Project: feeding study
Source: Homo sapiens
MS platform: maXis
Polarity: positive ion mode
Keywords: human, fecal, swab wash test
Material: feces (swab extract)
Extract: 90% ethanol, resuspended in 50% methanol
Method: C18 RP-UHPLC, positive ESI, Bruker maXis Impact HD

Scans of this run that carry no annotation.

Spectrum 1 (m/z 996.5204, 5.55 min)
strong (>30%): 89.054 133.078 177.101 996.507
medium (5-30%): 87.039 124.073 144.068 146.084 166.080 221.125

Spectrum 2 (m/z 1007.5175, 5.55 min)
strong (>30%): 89.054 133.078 177.101 1007.514
medium (5-30%): 102.061 124.073 144.068 146.085 166.080 188.091

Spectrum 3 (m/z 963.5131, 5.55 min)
strong (>30%): 89.055 133.077 177.102
medium (5-30%): 102.061 124.074 144.068 146.086 166.080 188.091 221.125

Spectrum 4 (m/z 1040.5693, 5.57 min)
strong (>30%): 89.057 133.081 177.105 1040.561
medium (5-30%): 87.042 124.076 144.072 166.085 188.097 210.109

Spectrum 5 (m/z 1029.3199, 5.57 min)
strong (>30%): 89.057 133.081 177.106 1029.305
medium (5-30%): 102.064 117.087 124.076 144.072 146.089 166.084

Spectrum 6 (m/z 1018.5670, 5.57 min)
strong (>30%): 89.057 133.082 177.107
medium (5-30%): 87.041 124.076 144.072 146.089 155.093 166.084 221.130

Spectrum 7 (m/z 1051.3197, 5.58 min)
strong (>30%): 89.057 133.082 177.106 1051.316
medium (5-30%): 117.086 124.077 131.065 144.072 166.085 188.097

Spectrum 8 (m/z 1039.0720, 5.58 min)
strong (>30%): 89.057 133.081 177.106
medium (5-30%): 87.042 124.076 144.073 146.087 166.083 210.109 221.130

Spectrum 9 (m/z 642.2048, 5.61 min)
strong (>30%): 89.058 102.066 124.078 133.083 177.108
medium (5-30%): 73.027 80.053 87.042 144.074 146.091

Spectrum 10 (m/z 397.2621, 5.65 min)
strong (>30%): 397.262
medium (5-30%): 121.057 123.039 123.079 179.063 179.099 193.078 209.074 223.090 267.114

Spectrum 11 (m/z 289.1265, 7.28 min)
strong (>30%): 289.124
medium (5-30%): 81.066 93.069 95.088 97.066 101.060 123.083 137.098 155.064 172.994

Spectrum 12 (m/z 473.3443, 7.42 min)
strong (>30%): 473.344
medium (5-30%): 471.346
weak (<5%): 109.064 109.100 123.042 123.081 137.058 181.083 197.078 209.080
